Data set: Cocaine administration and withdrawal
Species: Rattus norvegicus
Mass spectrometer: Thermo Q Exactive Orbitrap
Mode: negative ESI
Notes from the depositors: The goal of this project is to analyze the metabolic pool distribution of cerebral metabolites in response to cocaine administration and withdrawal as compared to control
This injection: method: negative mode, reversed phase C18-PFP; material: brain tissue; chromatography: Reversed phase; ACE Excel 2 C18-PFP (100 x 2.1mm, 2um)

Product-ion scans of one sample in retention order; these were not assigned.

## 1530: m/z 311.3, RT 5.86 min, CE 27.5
183.0 373
184.0 144
197.1 76
201.1 44
247.0 57
293.3 999
294.3 223
311.2 364

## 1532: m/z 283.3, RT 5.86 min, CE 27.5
135.1 53
173.9 70
187.2 66
189.3 53
199.1 48
221.0 62
239.5 64
265.2 934
266.3 122
283.2 999

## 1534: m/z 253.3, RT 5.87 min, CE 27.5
209.1 40
235.2 230
236.3 23
253.2 999

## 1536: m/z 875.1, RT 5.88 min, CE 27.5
712.5 112
713.5 40
726.7 999
727.7 438
741.7 820
742.7 450
743.7 168
752.7 147
753.6 113
811.7 54

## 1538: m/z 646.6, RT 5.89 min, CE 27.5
263.2 252
364.4 354
365.4 641
390.4 999
391.5 250
614.7 308
616.6 858
617.7 381
627.5 631
628.6 349

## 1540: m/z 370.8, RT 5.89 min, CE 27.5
255.1 290
310.9 324
312.2 981
313.3 273
326.2 397
327.4 254
352.2 464
353.3 545
354.3 999
355.2 267

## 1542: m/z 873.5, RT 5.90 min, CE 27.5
712.5 69
726.7 148
741.7 999
742.7 100

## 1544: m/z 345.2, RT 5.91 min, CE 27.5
313.4 999
314.3 125

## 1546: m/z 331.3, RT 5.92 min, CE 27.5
313.3 999
314.4 223
331.3 43

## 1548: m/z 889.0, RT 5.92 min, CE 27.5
726.6 999
727.7 194
740.6 427
741.7 183
752.7 101
766.7 190
767.6 308
811.7 93
825.6 203
826.6 233

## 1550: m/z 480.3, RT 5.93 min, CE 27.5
408.6 142
409.4 999
423.3 69
424.3 679

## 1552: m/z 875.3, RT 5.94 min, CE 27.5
712.4 45
726.6 999
727.7 477
728.8 179
741.6 799
742.7 452
743.8 190
752.6 110
753.7 83
811.7 58

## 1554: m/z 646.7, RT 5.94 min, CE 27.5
364.5 300
365.5 590
390.4 999
391.4 256
406.4 226
614.6 354
616.7 880
617.7 331
627.6 536
628.6 305

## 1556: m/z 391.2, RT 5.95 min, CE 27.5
299.2 999
317.3 278

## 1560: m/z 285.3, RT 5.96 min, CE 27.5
123.0 58
159.1 71
161.1 64
173.4 58
174.0 684
189.1 82
201.1 155
265.3 76
267.2 999
268.3 172

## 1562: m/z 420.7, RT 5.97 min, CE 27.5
329.3 108
345.2 134
363.2 115
377.6 177
387.8 272
388.9 110
392.3 143
401.4 306
402.7 111
403.4 999

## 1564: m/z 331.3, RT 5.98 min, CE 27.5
313.2 999
314.3 236
331.3 47

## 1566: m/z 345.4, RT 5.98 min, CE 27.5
313.3 999
314.3 217
331.3 56

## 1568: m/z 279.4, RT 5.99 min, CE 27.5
259.2 57
261.1 999
262.3 186
279.3 43

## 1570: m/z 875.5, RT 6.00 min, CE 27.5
714.6 68
726.6 785
727.7 649
728.7 453
741.6 999
742.6 515
743.7 244
752.6 79
753.6 135
754.7 105

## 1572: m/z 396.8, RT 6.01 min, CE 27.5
321.1 193
351.2 334
352.3 539
366.3 196
367.4 280
368.3 310
369.2 912
370.2 237
377.4 999
378.6 258

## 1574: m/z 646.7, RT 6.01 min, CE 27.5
263.2 223
364.4 336
365.4 554
390.4 999
391.4 263
614.6 377
616.7 877
617.6 360
627.6 481
628.6 288

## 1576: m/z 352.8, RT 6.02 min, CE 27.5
295.0 259
309.1 170
315.9 155
323.3 640
325.6 188
334.5 196
335.4 302
336.3 999
337.3 594
347.3 368

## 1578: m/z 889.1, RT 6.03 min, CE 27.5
726.6 999
727.6 215
740.7 420
741.6 162
752.7 112
766.5 189
767.6 258
811.6 85
825.6 172
826.7 153

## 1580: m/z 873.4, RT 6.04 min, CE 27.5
726.6 108
741.6 999

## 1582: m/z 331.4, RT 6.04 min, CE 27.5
313.3 999
314.3 217
331.3 50

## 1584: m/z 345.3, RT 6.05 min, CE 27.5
313.3 999
314.2 211
331.3 52

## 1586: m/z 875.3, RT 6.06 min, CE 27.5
726.6 999
727.6 482
728.6 178
741.7 705
742.7 456
743.8 190
752.6 119
753.6 100
811.6 54
812.7 46

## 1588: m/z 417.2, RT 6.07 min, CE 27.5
325.3 448
343.2 999

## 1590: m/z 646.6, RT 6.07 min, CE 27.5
364.4 364
365.4 524
390.4 999
391.5 309
614.7 262
615.8 238
616.6 814
617.7 370
627.5 417
628.6 229

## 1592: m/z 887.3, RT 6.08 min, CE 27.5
581.4 128
739.6 280
740.7 173
765.6 632
766.6 256
824.7 999
825.8 339
826.7 399
827.7 160
836.4 130

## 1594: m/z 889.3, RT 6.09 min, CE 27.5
726.6 999
727.6 308
740.6 543
741.6 258
752.6 112
766.5 216
767.6 409
768.6 80
825.6 147
826.7 220

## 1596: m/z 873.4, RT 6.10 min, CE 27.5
712.5 45
726.6 142
741.7 999

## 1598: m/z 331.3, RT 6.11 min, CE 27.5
313.3 999
314.4 234
331.3 46

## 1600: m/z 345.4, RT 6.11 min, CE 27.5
313.3 999
314.3 226
331.3 48

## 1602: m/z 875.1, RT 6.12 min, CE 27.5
712.5 64
726.6 999
727.6 406
741.7 673
742.6 373
743.7 140
752.6 173
753.5 108
811.7 54

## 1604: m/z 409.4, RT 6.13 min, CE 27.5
335.2 999
336.3 244
352.1 47
391.3 147

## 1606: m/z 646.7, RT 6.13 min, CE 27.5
364.4 366
365.5 619
390.4 999
391.5 250
614.6 335
615.8 216
616.7 888
617.8 376
627.6 435
628.6 259

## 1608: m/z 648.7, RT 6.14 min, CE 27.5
365.4 811
366.4 478
390.4 999
391.5 795
406.4 273
600.7 239
615.8 345
616.8 572
617.7 959
618.7 254

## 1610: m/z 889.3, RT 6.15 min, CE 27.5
726.5 999
727.6 383
740.7 789
741.7 374
766.6 259
767.6 640
768.6 129
825.5 214
826.5 342
827.6 135

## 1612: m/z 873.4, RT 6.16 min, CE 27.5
726.6 95
741.7 999
811.7 50

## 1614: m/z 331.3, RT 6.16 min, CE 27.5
313.4 999
314.3 218
331.3 44

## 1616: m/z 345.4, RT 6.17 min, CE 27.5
313.3 999
314.3 149

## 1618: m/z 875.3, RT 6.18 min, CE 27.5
726.7 999
727.6 353
741.7 648
742.8 429
743.8 143
752.7 131
753.8 68
811.8 50
812.8 40

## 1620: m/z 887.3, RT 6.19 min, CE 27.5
739.6 324
740.6 129
765.0 99
765.6 691
766.5 185
823.4 80
824.6 999
825.7 311
826.6 305
827.8 103

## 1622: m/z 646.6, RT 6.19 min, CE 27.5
364.6 352
365.4 493
390.4 999
391.4 252
406.4 185
614.6 318
616.7 833
617.7 360
627.6 360
628.6 241

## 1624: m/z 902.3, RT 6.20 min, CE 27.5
738.4 213
739.4 174
740.6 177
753.7 323
754.7 999
780.7 220
781.6 177
824.7 85
838.8 86
839.8 106

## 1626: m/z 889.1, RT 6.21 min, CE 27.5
726.6 999
727.6 214
740.6 779
741.6 335
752.6 113
766.6 222
767.6 411
768.5 108
825.5 188
826.6 250

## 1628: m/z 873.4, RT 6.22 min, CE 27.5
726.6 332
741.6 999
742.6 49
811.7 65

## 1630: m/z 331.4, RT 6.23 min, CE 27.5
313.4 999
314.3 189
331.3 41

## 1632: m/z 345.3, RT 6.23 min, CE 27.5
313.3 999
314.3 210
331.3 51

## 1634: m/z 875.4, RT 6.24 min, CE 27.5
726.7 999
727.6 561
728.7 197
741.6 592
742.7 298
743.9 112
752.6 130
753.7 111
811.5 49
812.6 48

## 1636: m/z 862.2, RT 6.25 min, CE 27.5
714.6 999
739.7 215
740.6 265
741.5 210
798.8 154
799.7 282
800.7 580
801.7 185
829.6 125
847.7 139

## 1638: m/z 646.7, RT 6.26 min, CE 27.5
263.2 214
364.5 322
365.4 575
390.5 999
391.4 239
406.4 234
614.6 327
616.7 742
617.7 335
627.6 234

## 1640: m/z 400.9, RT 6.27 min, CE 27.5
294.9 939
400.8 999

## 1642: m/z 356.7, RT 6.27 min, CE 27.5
189.0 102
295.0 896
310.8 270
311.8 203
312.6 999
313.3 45

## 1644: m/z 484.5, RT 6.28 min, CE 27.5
400.9 41
440.2 87
440.9 999
453.0 60
461.5 48

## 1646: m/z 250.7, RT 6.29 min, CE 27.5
179.1 73
189.0 170
206.6 999
207.4 42
220.4 79
221.2 40
233.0 91
235.2 110

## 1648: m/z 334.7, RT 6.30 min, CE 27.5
294.8 999

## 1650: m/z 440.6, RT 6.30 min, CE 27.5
334.9 52
378.2 58
378.8 112
400.8 999
401.9 56
418.9 53
422.9 45
431.1 68
